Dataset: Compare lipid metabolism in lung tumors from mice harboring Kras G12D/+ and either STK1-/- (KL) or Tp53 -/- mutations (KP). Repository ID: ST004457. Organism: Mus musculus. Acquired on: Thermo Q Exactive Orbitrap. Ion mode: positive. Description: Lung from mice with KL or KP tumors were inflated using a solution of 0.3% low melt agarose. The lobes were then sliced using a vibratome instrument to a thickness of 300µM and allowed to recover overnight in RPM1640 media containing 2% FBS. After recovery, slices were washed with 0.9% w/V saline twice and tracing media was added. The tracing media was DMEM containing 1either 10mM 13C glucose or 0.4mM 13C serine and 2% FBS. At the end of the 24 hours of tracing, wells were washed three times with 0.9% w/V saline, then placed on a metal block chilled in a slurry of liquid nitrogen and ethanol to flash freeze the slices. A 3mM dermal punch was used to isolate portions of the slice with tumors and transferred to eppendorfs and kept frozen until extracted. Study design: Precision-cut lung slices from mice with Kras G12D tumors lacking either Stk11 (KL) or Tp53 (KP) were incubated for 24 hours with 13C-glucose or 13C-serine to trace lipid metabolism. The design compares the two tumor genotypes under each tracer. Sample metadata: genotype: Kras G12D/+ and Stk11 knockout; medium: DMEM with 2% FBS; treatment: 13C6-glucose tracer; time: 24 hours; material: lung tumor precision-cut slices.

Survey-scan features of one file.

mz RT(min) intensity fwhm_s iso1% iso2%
1548.250 12.73 1.1e6 8 - -
690.505 12.73 1.1e6 4 - -
781.664 12.74 6.6e6 7 44 51
1496.162 12.74 3.3e6 6 96 -
800.556 12.74 1.9e6 7 - -
1583.218 12.74 1.6e6 9 - -
1537.236 12.74 1.4e6 6 81 84
1486.198 12.74 1.1e6 5 70 -
789.690 12.75 5.1e6 6 56 107
723.564 12.75 3.2e6 6 - -
1528.111 12.75 2.4e6 8 - -
783.591 12.75 1.7e6 5 - -
1135.791 12.75 1.6e6 5 - -
951.820 12.75 1.5e6 15 - -
800.616 12.76 9.5e6 7 47 14
1514.152 12.76 9.2e6 5 107 61
784.582 12.76 9.1e6 7 47 -
1504.111 12.76 5.6e6 5 101 66
774.540 12.76 5.4e6 6 57 -
802.574 12.76 2.9e6 7 - -
1531.129 12.76 2.2e6 7 63 -
1519.172 12.76 1.8e6 8 - -
687.628 12.76 1.1e6 5 - -
905.818 12.76 1.1e6 7 - -
716.594 12.77 1.2e6 17 - -
809.741 12.77 1.2e6 7 - -
801.560 12.77 1.0e6 5 - -
946.785 12.78 1.2e7 15 - -
781.583 12.78 6.4e6 6 28 -
862.632 12.78 5.9e6 15 - -
585.599 12.78 4.9e6 5 - -
641.514 12.78 4.7e6 5 45 -
555.477 12.78 4.5e6 6 45 -
565.532 12.78 3.8e6 4 - -
1491.154 12.78 1.6e6 6 66 -
1582.214 12.78 1.5e6 14 - -
1600.222 12.78 1.4e6 8 74 53
624.507 12.78 1.4e6 4 - -
550.562 12.79 9.8e6 4 30 -
573.559 12.79 9.5e6 5 34 -
571.553 12.79 9.4e6 5 48 -
569.546 12.79 7.2e6 5 - -
644.524 12.79 6.2e6 5 42 -
541.482 12.79 5.5e6 5 30 -
570.549 12.79 5.2e6 5 - -
567.539 12.79 4.9e6 5 - -
581.586 12.79 4.3e6 5 46 -
577.573 12.79 3.8e6 4 43 -
544.493 12.79 3.7e6 4 - -
568.542 12.79 3.6e6 4 - -
907.794 12.79 3.0e6 17 - -
566.536 12.79 2.8e6 4 - -
566.474 12.79 2.1e6 5 - -
663.495 12.79 1.5e6 3 - -
883.758 12.79 1.4e6 8 - -
950.817 12.79 1.4e6 17 - -
1603.233 12.79 1.3e6 6 - -
803.578 12.79 1.3e6 8 - -
548.556 12.79 9.9e6 5 45 -
546.549 12.79 9.3e6 5 52 -
544.542 12.79 7.9e6 5 - -
530.495 12.79 6.7e6 5 - -
531.499 12.79 6.6e6 5 - -
552.569 12.79 5.3e6 4 27 -
579.579 12.79 3.5e6 5 51 -
948.792 12.79 2.9e6 15 - -
893.832 12.79 2.6e6 17 61 -
554.576 12.79 2.4e6 4 - -
623.503 12.79 2.1e6 5 - -
812.543 12.79 2.1e6 21 - -
925.725 12.79 2.0e6 6 - -
745.607 12.79 1.4e6 10 - -
532.502 12.80 1.3e7 5 - -
535.512 12.80 1.2e7 5 - -
533.505 12.80 8.8e6 5 - -
542.536 12.80 8.5e6 5 45 -
581.599 12.80 7.5e6 5 33 63
599.610 12.80 6.9e6 4 43 -
575.566 12.80 6.6e6 4 31 -
545.546 12.80 4.9e6 5 - -
563.464 12.80 3.7e6 4 32 -
626.513 12.80 3.2e6 5 33 -
587.606 12.80 2.8e6 5 - -
845.655 12.80 2.5e6 5 38 -
596.525 12.80 2.0e6 4 - -
911.825 12.80 1.5e6 20 - -
621.527 12.80 1.5e6 8 - -
586.540 12.80 1.4e6 4 - -
586.603 12.80 1.4e6 4 - -
564.498 12.80 1.1e6 7 - -
780.589 12.81 5.1e6 4 - -
561.488 12.81 1.4e6 6 - -
1587.240 12.81 1.3e6 4 - -
666.505 12.81 1.2e6 4 - -
639.496 12.81 1.1e6 4 - -
807.635 12.82 1.8e6 8 - -
846.637 12.82 1.6e6 5 85 -
617.514 12.83 5.8e6 5 46 -
1550.210 12.83 5.0e6 5 93 -
1553.220 12.83 3.7e6 6 73 40
803.667 12.83 3.2e6 6 - -
1584.234 12.83 2.5e6 6 - -
1498.119 12.83 1.6e6 4 94 -
850.630 12.83 1.5e6 17 72 -
1506.184 12.83 1.3e6 8 - -
613.555 12.83 1.3e6 5 - -
599.535 12.83 1.1e6 5 - -
757.585 12.84 1.0e7 5 34 -
805.673 12.84 3.3e6 6 53 60
1542.183 12.84 2.8e6 4 80 61
602.513 12.84 2.6e6 5 60 -
1500.133 12.84 2.4e6 4 60 -
1522.177 12.84 2.3e6 7 - -
800.656 12.84 2.0e6 5 - -
751.586 12.85 3.7e6 5 - -
1534.176 12.85 3.7e6 4 91 53
801.659 12.85 3.3e6 5 - -
804.670 12.85 3.0e6 5 - -
620.524 12.85 2.8e6 7 - -
605.550 12.86 3.7e6 6 - -
711.566 12.86 3.7e6 9 51 -
708.557 12.86 3.0e6 10 52 -
1552.215 12.86 2.9e6 6 - -
802.663 12.86 2.8e6 4 - -
1585.236 12.86 2.2e6 5 63 -
592.566 12.86 1.4e6 5 - -
1566.183 12.86 1.3e6 4 97 -
761.621 12.86 1.3e6 4 - -
1549.196 12.86 1.3e6 5 - -
1524.135 12.86 1.2e6 5 - -
730.575 12.86 6.5e6 6 49 -
1573.261 12.86 3.6e6 6 120 58
1560.235 12.86 2.5e6 6 92 46
1492.131 12.86 1.9e6 3 64 62
758.607 12.86 1.6e6 11 68 -
799.653 12.86 1.5e6 7 - -
1589.237 12.86 1.3e6 6 133 -
1557.231 12.87 6.4e6 5 84 -
1627.244 12.87 3.6e6 4 41 46
1596.314 12.87 2.3e6 3 82 33
1523.178 12.87 2.1e6 16 - -
1626.240 12.87 2.1e6 6 - -
796.674 12.87 1.7e6 5 - -
1585.194 12.87 1.7e6 4 - -
574.555 12.87 1.2e6 7 - -
1529.237 12.87 1.1e6 4 - -
769.622 12.88 1.0e7 8 - -
817.687 12.88 5.8e6 8 - -
1563.222 12.88 1.6e6 12 108 -
1543.147 12.88 1.1e6 4 - -
1565.233 12.89 2.8e6 6 78 45
1607.242 12.89 2.7e6 6 - -
606.554 12.89 1.7e6 6 - -
1631.258 12.89 1.0e6 6 - -
1649.293 12.90 2.7e6 6 103 -
1609.251 12.90 2.5e6 5 55 52
1545.230 12.90 2.0e6 8 - -
1652.302 12.90 1.8e6 4 - -
835.656 12.91 3.5e6 8 19 -
800.599 12.91 2.6e6 7 77 28
614.514 12.91 1.6e6 6 41 -
808.666 12.92 1.7e6 7 - -
1571.247 12.92 1.3e6 7 67 -
1530.240 12.92 1.1e6 7 - -
946.719 12.92 3.6e6 6 71 27
1608.247 12.92 3.0e6 5 - -
823.708 12.92 2.6e6 8 64 108
827.721 12.92 2.6e6 7 40 63
821.701 12.92 1.8e6 8 79 -
1546.233 12.92 1.8e6 7 73 -
1531.249 12.92 1.7e6 6 94 49
818.690 12.93 2.7e6 7 71 -
774.639 12.93 1.6e6 6 - -
778.623 12.93 1.3e6 8 - -
764.663 12.93 1.2e6 5 - -
717.562 12.93 1.2e6 16 - -
562.531 12.94 6.9e6 5 55 -
599.575 12.94 5.4e6 7 33 -
566.544 12.94 5.0e6 5 32 25
601.582 12.94 3.7e6 5 29 39
558.518 12.94 3.6e6 5 - -
593.555 12.94 3.3e6 5 - -
592.490 12.94 2.8e6 5 - -
556.511 12.94 2.1e6 5 - -
849.624 12.94 1.9e6 9 - -
591.548 12.94 1.6e6 5 - -
860.613 12.94 1.1e6 13 - -
597.487 12.94 1.1e6 6 - -
597.568 12.95 5.6e6 6 57 -
570.508 12.95 5.1e6 6 34 -
594.558 12.95 2.4e6 6 - -
559.521 12.95 2.4e6 5 - -
557.514 12.95 1.8e6 7 - -
783.600 12.95 1.5e6 5 42 48
782.597 12.95 1.3e6 6 - -
592.552 12.95 1.1e6 5 - -
567.498 12.96 1.2e7 7 36 13
564.538 12.96 7.6e6 6 43 -
560.524 12.96 5.3e6 6 53 -
595.561 12.96 3.7e6 6 - -
